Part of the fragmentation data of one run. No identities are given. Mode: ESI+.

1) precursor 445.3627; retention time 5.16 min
vs, 50-100% at m/z 364.314.
s, 15-50% at m/z 107.058 / 365.317 / 442.355 / 443.338.
m, 4-15% at m/z 81.037 / 95.055 / 105.040 / 109.072 / 119.055 / 121.075 / 123.092 / 133.075 / 135.093 / 145.078 / 147.093 / 149.109 / 157.079 / 159.094 / 161.110 / 187.055 / 187.130 / 191.086 / 199.130 / 213.074 / 239.087 / 287.187 / 341.309 / 366.322 / 427.354 / 442.315 / 445.357.
w, 0-4% at m/z 144.073 / 163.126 / 165.070 / 175.130.

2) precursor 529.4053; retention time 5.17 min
vs, 50-100% at m/z 529.404.
m, 4-15% at m/z 486.359.
w, 0-4% at m/z 121.075 / 193.100 / 275.149 / 485.356 / 486.410 / 487.365 / 515.240 / 527.392.

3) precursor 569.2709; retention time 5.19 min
vs, 50-100% at m/z 569.271.
m, 4-15% at m/z 567.293.
w, 0-4% at m/z 107.059 / 119.058 / 121.078 / 123.054 / 145.076 / 161.109 / 173.114 / 185.061 / 203.124 / 205.180 / 241.180 / 261.055 / 265.175 / 331.177 / 407.196 / 408.209 / 566.288 / 566.371 / 566.408 / 567.386.

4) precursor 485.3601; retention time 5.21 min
vs, 50-100% at m/z 364.312.
s, 15-50% at m/z 365.316.
m, 4-15% at m/z 446.318 / 447.323.
w, 0-4% at m/z 366.319 / 400.290 / 402.286.

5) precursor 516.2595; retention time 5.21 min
vs, 50-100% at m/z 398.275 / 434.253 / 436.250.
s, 15-50% at m/z 400.272 / 435.256.
m, 4-15% at m/z 399.279 / 437.252 / 438.247 / 480.282 / 516.257.
w, 0-4% at m/z 401.276 / 481.280 / 513.374.

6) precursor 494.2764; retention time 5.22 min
vs, 50-100% at m/z 398.275 / 434.253 / 436.251.
s, 15-50% at m/z 162.091 / 399.278 / 400.274 / 426.274 / 435.258 / 462.248 / 464.247.
m, 4-15% at m/z 102.062 / 144.077 / 237.065 / 401.274 / 427.274 / 428.273 / 437.255 / 438.248 / 463.253 / 465.247 / 466.241 / 491.327 / 492.335 / 494.281.
w, 0-4% at m/z 88.046 / 109.073 / 121.074 / 156.080 / 163.090 / 207.082 / 225.024 / 299.052 / 359.023 / 420.241 / 422.235.

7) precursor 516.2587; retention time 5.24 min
vs, 50-100% at m/z 398.275 / 434.254 / 436.251.
s, 15-50% at m/z 400.273 / 435.257.
m, 4-15% at m/z 399.280 / 401.276 / 437.254 / 480.281 / 516.260.
w, 0-4% at m/z 362.298 / 438.247 / 482.277 / 513.377.

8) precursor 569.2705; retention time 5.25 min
vs, 50-100% at m/z 567.294 / 569.272.
m, 4-15% at m/z 135.090 / 211.130 / 343.242 / 477.254 / 538.249 / 539.261 / 540.272 / 549.283 / 567.413.
w, 0-4% at m/z 105.043 / 110.077 / 119.058 / 133.073 / 157.081 / 173.110 / 185.109 / 205.135 / 209.109 / 421.234 / 503.244 / 523.307 / 566.289.

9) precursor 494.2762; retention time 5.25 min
vs, 50-100% at m/z 398.274 / 434.253 / 436.250.
s, 15-50% at m/z 162.091 / 399.277 / 426.272 / 435.255 / 462.248 / 464.248.
m, 4-15% at m/z 102.063 / 130.061 / 144.079 / 237.064 / 400.271 / 420.239 / 427.273 / 428.266 / 437.255 / 463.254 / 491.335 / 491.397 / 492.337 / 492.359 / 494.279.
w, 0-4% at m/z 83.053 / 123.093 / 156.081 / 223.049 / 299.044 / 359.015 / 401.276 / 422.232 / 438.249 / 465.253.

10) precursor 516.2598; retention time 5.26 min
vs, 50-100% at m/z 398.275 / 434.253 / 436.250.
s, 15-50% at m/z 399.278 / 400.274 / 435.257.
m, 4-15% at m/z 437.255 / 438.253 / 480.281 / 516.256.
w, 0-4% at m/z 362.297 / 401.279 / 481.289 / 482.274 / 513.374.

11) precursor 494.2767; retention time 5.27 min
vs, 50-100% at m/z 398.275 / 434.252 / 436.250.
s, 15-50% at m/z 162.090 / 399.279 / 400.275 / 426.274 / 435.255 / 462.249 / 464.248.
m, 4-15% at m/z 102.063 / 144.078 / 401.271 / 427.275 / 428.270 / 437.253 / 463.254 / 465.245 / 491.329 / 494.273.
w, 0-4% at m/z 131.045 / 184.074 / 207.082 / 225.027 / 237.061 / 307.213 / 410.357 / 420.242 / 422.231 / 429.276 / 438.246 / 458.297 / 466.251 / 491.377 / 492.334 / 492.365.

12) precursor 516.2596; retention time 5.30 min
vs, 50-100% at m/z 398.276 / 434.253 / 436.254.
s, 15-50% at m/z 399.279 / 400.275 / 435.262 / 480.284.
m, 4-15% at m/z 151.054 / 335.244 / 362.294 / 401.281 / 437.256 / 438.247 / 444.305 / 454.337 / 461.316 / 477.336 / 481.286 / 482.276 / 485.357 / 513.379 / 514.319 / 514.534 / 516.262.

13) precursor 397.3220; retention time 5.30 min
vs, 50-100% at m/z 397.321.
m, 4-15% at m/z 364.311.
w, 0-4% at m/z 83.054 / 86.064 / 95.055 / 105.039 / 109.074 / 123.092 / 131.062 / 133.074 / 135.092 / 147.093 / 149.109 / 157.078 / 173.108 / 174.997 / 175.125 / 191.124 / 395.300 / 395.337.

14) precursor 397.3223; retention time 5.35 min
vs, 50-100% at m/z 397.322.
m, 4-15% at m/z 95.055 / 174.997.
w, 0-4% at m/z 81.038 / 100.081 / 119.057 / 377.337 / 394.340 / 395.346.

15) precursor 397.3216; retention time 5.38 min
vs, 50-100% at m/z 397.321.
m, 4-15% at m/z 173.111 / 377.337.
w, 0-4% at m/z 79.023 / 95.057 / 105.042 / 109.075 / 133.075 / 135.091 / 147.095 / 159.092 / 163.087 / 174.992 / 185.114 / 201.146 / 211.130 / 395.317.

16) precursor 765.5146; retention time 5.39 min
vs, 50-100% at m/z 405.254 / 765.516.
s, 15-50% at m/z 495.289 / 763.500.
m, 4-15% at m/z 349.224 / 385.229 / 406.257 / 496.295 / 511.284 / 762.484.
w, 0-4% at m/z 109.074 / 111.089 / 151.090 / 165.103 / 165.142 / 249.207 / 267.222 / 289.202 / 311.249 / 350.225 / 407.268 / 497.294 / 510.266 / 512.302 / 674.221 / 675.220 / 676.225 / 762.281 / 762.670 / 763.264 / 763.639 / 763.696.

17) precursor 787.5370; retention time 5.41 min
vs, 50-100% at m/z 405.254.
s, 15-50% at m/z 349.226 / 406.258.
m, 4-15% at m/z 289.201 / 350.230.
w, 0-4% at m/z 221.211 / 249.208 / 267.218 / 407.261.

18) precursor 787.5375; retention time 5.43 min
vs, 50-100% at m/z 405.254.
s, 15-50% at m/z 349.226 / 406.258.
m, 4-15% at m/z 289.202.
w, 0-4% at m/z 231.194 / 249.206 / 267.218 / 350.229 / 407.261.

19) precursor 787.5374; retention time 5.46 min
vs, 50-100% at m/z 405.255.
s, 15-50% at m/z 349.226 / 406.257.
m, 4-15% at m/z 249.206 / 289.201 / 350.229.
w, 0-4% at m/z 231.195 / 267.218 / 407.262.

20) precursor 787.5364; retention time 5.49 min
vs, 50-100% at m/z 405.254.
s, 15-50% at m/z 349.226 / 406.257.
m, 4-15% at m/z 289.201 / 350.231.
w, 0-4% at m/z 231.196 / 249.206 / 407.262.

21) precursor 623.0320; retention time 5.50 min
vs, 50-100% at m/z 540.004 / 623.032.
s, 15-50% at m/z 393.963 / 455.983 / 475.990 / 477.985 / 558.015.
m, 4-15% at m/z 289.931 / 331.944 / 351.951 / 353.947 / 413.970 / 415.966 / 457.978 / 478.984 / 541.006.
w, 0-4% at m/z 269.924 / 287.935 / 290.916 / 291.927.

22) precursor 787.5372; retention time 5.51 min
vs, 50-100% at m/z 405.254.
s, 15-50% at m/z 349.225 / 406.256.
m, 4-15% at m/z 289.202 / 350.228.
w, 0-4% at m/z 231.195 / 249.207 / 267.218 / 407.260.

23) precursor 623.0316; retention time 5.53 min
vs, 50-100% at m/z 540.003 / 623.031.
s, 15-50% at m/z 393.963 / 455.982 / 475.990 / 477.985 / 558.015.
m, 4-15% at m/z 269.922 / 289.931 / 290.915 / 291.926 / 331.943 / 351.951 / 373.955 / 413.970 / 415.966 / 457.978 / 541.006.
w, 0-4% at m/z 125.965 / 333.939 / 353.947 / 478.985.

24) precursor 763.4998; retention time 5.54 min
vs, 50-100% at m/z 763.500.
s, 15-50% at m/z 495.291.
m, 4-15% at m/z 311.246 / 496.293 / 509.268 / 761.483.
w, 0-4% at m/z 109.073 / 127.012 / 137.108 / 185.021 / 217.174 / 237.209 / 243.070 / 291.180 / 292.186 / 293.199 / 309.238 / 312.252 / 325.234 / 465.351 / 497.295 / 510.275 / 511.284 / 512.285 / 545.456 / 546.463 / 601.446 / 638.309 / 659.280 / 721.487 / 760.536 / 760.572 / 760.701 / 761.611 / 761.699 / 761.773.

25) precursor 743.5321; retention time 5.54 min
vs, 50-100% at m/z 311.247.
s, 15-50% at m/z 251.186 / 309.231 / 312.251 / 325.227 / 561.450.
m, 4-15% at m/z 113.069 / 155.083 / 310.234 / 326.232 / 545.455 / 546.460 / 562.453 / 563.461.
w, 0-4% at m/z 109.072 / 121.075 / 123.091 / 135.091 / 137.109 / 141.103 / 217.177 / 223.189 / 235.189 / 237.204 / 313.253 / 564.467 / 667.227 / 727.251 / 741.456.

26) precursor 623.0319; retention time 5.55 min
vs, 50-100% at m/z 540.004 / 623.032.
s, 15-50% at m/z 393.963 / 455.982 / 475.990 / 477.985 / 558.016.
m, 4-15% at m/z 289.931 / 331.944 / 351.952 / 353.947 / 373.955 / 413.971 / 415.967 / 457.979 / 541.008.
w, 0-4% at m/z 125.965 / 290.915 / 395.959 / 478.985.

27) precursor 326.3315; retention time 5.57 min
vs, 50-100% at m/z 326.331.
s, 15-50% at m/z 256.249.
m, 4-15% at m/z 257.253.
w, 0-4% at m/z 74.028 / 88.043 / 102.063 / 144.114 / 158.132 / 258.254 / 324.314.

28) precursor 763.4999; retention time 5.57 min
vs, 50-100% at m/z 763.500.
s, 15-50% at m/z 495.290.
m, 4-15% at m/z 291.182 / 311.248 / 496.291 / 509.269 / 761.489.
w, 0-4% at m/z 109.000 / 135.092 / 201.056 / 219.193 / 309.234 / 312.251 / 347.205 / 399.244 / 448.338 / 465.351 / 473.310 / 497.299 / 510.270 / 511.280 / 512.289 / 545.452 / 561.256 / 563.468 / 603.469 / 621.278 / 637.389 / 639.362 / 659.294 / 665.259 / 705.476 / 721.499 / 760.533 / 760.710 / 761.698.

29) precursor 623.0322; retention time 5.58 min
vs, 50-100% at m/z 540.004 / 623.031.
s, 15-50% at m/z 393.963 / 455.982 / 475.990 / 477.986 / 558.015.
m, 4-15% at m/z 289.932 / 290.915 / 331.944 / 351.951 / 353.946 / 413.970 / 415.966 / 457.978 / 541.006.
w, 0-4% at m/z 291.927 / 333.938 / 395.958 / 478.984.

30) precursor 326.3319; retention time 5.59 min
vs, 50-100% at m/z 326.331.
s, 15-50% at m/z 256.249.
m, 4-15% at m/z 257.253.
w, 0-4% at m/z 88.044 / 102.063 / 116.080 / 130.096 / 144.114 / 158.131 / 172.147 / 284.283 / 324.257 / 324.314.

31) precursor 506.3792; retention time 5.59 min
vs, 50-100% at m/z 424.373.
s, 15-50% at m/z 425.377 / 506.378.
m, 4-15% at m/z 426.378.

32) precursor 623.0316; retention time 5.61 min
vs, 50-100% at m/z 540.004 / 623.031.
s, 15-50% at m/z 393.963 / 455.983 / 475.990 / 477.985 / 558.015.
m, 4-15% at m/z 125.965 / 289.931 / 329.949 / 331.944 / 351.951 / 353.947 / 413.970 / 415.966 / 457.979 / 541.007.
w, 0-4% at m/z 269.924 / 287.936 / 290.916 / 291.926 / 373.958.

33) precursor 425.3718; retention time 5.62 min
vs, 50-100% at m/z 366.328.
s, 15-50% at m/z 367.332 / 394.324.
m, 4-15% at m/z 109.073 / 121.074 / 135.092 / 149.110 / 162.090 / 395.328.
w, 0-4% at m/z 95.056 / 102.062 / 107.057 / 119.058 / 123.090 / 133.076 / 137.108 / 144.078 / 147.093 / 161.109 / 163.127 / 175.126 / 187.128 / 189.143 / 203.160 / 205.175 / 217.177 / 352.311 / 368.336.

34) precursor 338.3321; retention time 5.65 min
vs, 50-100% at m/z 256.249.
s, 15-50% at m/z 257.253 / 338.332.
w, 0-4% at m/z 88.045 / 102.062.

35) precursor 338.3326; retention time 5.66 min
vs, 50-100% at m/z 256.249.
s, 15-50% at m/z 257.253 / 338.331.
w, 0-4% at m/z 88.045 / 102.063 / 116.080.

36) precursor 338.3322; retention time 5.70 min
vs, 50-100% at m/z 256.250.
s, 15-50% at m/z 338.332.
m, 4-15% at m/z 257.252.
w, 0-4% at m/z 88.044 / 102.062.

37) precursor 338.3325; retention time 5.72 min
vs, 50-100% at m/z 256.249.
s, 15-50% at m/z 257.252 / 338.332.
w, 0-4% at m/z 88.045 / 102.063 / 134.072.

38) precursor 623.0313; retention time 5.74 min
vs, 50-100% at m/z 540.004 / 621.308 / 623.031.
s, 15-50% at m/z 393.964 / 477.986 / 558.015 / 561.285.
m, 4-15% at m/z 331.944 / 351.952 / 413.971 / 415.967 / 455.983 / 457.978 / 475.990 / 541.007 / 562.287 / 593.276.
w, 0-4% at m/z 269.924 / 287.934 / 289.930 / 290.915 / 329.948 / 333.939 / 353.947 / 373.956 / 461.229 / 478.982.

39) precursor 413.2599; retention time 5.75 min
vs, 50-100% at m/z 411.338.
s, 15-50% at m/z 301.130 / 413.260.
m, 4-15% at m/z 95.055 / 188.996 / 397.338.
w, 0-4% at m/z 109.074 / 159.091 / 170.984 / 173.111 / 175.090 / 302.133.

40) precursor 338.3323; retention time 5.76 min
vs, 50-100% at m/z 256.250.
s, 15-50% at m/z 134.071 / 257.254 / 338.332.
m, 4-15% at m/z 97.072 / 109.072 / 114.065 / 119.058 / 135.092 / 163.127 / 184.152 / 266.174 / 267.185 / 321.302.
w, 0-4% at m/z 72.010 / 95.056 / 96.064 / 111.089 / 121.074 / 128.080 / 133.062 / 135.072 / 139.089 / 149.106 / 185.114 / 268.192.

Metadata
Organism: Moorena bouillonii
Mass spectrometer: impact HD
Latitude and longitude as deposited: 10.55 S, 151.04 E
Material: cyanobacterial biomass
Extract: dichloromethane-methanol (2:1)
Setting: Papua New Guinea
Shrimp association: shrimp
Project: Moorena bouillonii extracts
